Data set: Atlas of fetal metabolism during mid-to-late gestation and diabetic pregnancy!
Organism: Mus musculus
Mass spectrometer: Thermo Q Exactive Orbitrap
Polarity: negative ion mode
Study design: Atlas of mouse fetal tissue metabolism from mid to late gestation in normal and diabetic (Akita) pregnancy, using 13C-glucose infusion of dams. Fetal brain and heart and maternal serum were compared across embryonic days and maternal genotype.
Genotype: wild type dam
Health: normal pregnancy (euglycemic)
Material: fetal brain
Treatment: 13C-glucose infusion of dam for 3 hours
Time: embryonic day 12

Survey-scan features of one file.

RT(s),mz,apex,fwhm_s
450,652.1009,3.3e4,16
450,401.0560,3.2e4,22
450,189.0755,3.0e4,28
454,471.1036,1.6e5,22
454,385.0615,1.5e5,25
454,183.0281,1.3e5,90
454,292.0578,1.2e5,19
454,174.9598,9.6e4,19
454,356.9750,7.9e4,25
454,321.1294,7.8e4,22
454,188.1028,6.2e4,22
454,527.0867,4.8e4,19
454,185.0265,4.3e4,198
454,399.0940,3.2e4,15
457,220.0727,1.9e5,22
457,219.0693,1.9e5,22
457,377.0010,1.1e5,15
457,222.0796,8.8e4,22
457,145.0493,8.1e4,109
457,223.0828,7.3e4,22
457,196.0276,7.3e4,22
457,130.9990,5.4e4,19
457,337.0404,3.4e4,19
457,276.0718,3.0e4,21
457,113.0536,1.9e4,21
460,151.0609,1.6e5,12
460,271.0600,1.5e5,12
460,322.0771,1.3e5,12
460,293.0420,1.2e5,12
460,147.0413,1.1e5,9
460,340.0786,1.0e5,15
460,313.1276,1.0e5,12
460,324.0930,5.5e4,18
460,324.0838,5.5e4,12
460,295.0928,4.9e4,15
460,288.0552,3.2e4,18
460,168.0232,3.0e4,24
460,135.0437,2.3e4,18
463,104.0612,2.2e5,9
463,307.1140,1.7e5,21
